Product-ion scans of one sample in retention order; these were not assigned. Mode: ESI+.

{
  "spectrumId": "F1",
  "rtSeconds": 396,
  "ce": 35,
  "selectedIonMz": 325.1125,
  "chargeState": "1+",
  "ions": [[127.114, 130], [144.958, 175], [163.004, 316], [199.048, 24], [212.206, 25], [216.848, 22], [223.009, 28], [229.080, 19], [240.945, 20], [247.105, 41], [252.927, 108], [258.112, 38], [258.967, 165], [268.107, 793], [269.136, 188], [270.965, 353], [289.015, 999], [307.000, 108]]
}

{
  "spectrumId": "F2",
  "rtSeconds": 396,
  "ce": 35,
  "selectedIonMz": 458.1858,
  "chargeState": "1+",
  "ions": [[158.068, 647], [188.978, 243], [295.964, 314], [337.221, 517], [352.069, 999], [441.227, 837]]
}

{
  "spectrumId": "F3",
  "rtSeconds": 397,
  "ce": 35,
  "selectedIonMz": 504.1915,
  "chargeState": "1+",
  "ions": [[144.096, 56], [162.156, 999], [194.895, 23], [325.132, 27], [338.899, 14], [344.372, 18], [371.020, 19]]
}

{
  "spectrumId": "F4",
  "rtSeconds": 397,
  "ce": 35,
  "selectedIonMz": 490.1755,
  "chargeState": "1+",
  "ions": [[148.149, 999], [309.796, 22], [324.966, 13]]
}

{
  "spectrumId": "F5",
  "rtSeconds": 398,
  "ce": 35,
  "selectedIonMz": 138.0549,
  "ions": [[65.150, 221], [92.415, 201], [94.189, 999], [120.223, 437]]
}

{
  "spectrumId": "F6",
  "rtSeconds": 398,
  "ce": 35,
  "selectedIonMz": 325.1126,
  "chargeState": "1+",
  "ions": [[112.050, 99], [113.026, 87], [127.123, 78], [145.041, 89], [147.097, 25], [163.098, 183], [199.072, 17], [212.179, 36], [217.020, 17], [223.066, 27], [247.049, 25], [252.936, 65], [258.883, 98], [268.152, 999], [269.259, 249], [271.001, 196], [288.813, 764], [307.002, 50]]
}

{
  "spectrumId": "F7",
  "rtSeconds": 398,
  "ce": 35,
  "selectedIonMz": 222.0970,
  "ions": [[186.168, 16], [204.057, 999]]
}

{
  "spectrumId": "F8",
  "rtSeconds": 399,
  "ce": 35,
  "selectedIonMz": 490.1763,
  "ions": [[148.129, 999], [310.037, 28], [324.912, 10]]
}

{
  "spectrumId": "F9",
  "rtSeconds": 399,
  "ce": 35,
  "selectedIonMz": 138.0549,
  "ions": [[92.043, 802], [94.144, 999], [119.987, 100]]
}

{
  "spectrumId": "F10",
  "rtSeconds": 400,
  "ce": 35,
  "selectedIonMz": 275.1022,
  "ions": [[138.071, 999], [152.148, 366], [187.200, 31], [231.155, 104]]
}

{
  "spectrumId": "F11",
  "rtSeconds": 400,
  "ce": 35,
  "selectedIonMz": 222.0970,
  "ions": [[151.978, 12], [186.140, 15], [204.059, 999]]
}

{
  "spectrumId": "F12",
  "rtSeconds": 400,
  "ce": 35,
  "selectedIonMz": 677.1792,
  "ions": [[335.127, 999], [448.547, 38], [514.858, 37], [515.507, 110], [579.452, 34], [589.387, 24], [635.537, 34]]
}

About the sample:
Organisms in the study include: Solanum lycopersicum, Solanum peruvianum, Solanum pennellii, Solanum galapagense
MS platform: LTQ-FT (Thermo Fisher Scientific)
Sample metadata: organism: Solanum pimpinellifolium; tissue: fruit; cultivar: LA1589
Title: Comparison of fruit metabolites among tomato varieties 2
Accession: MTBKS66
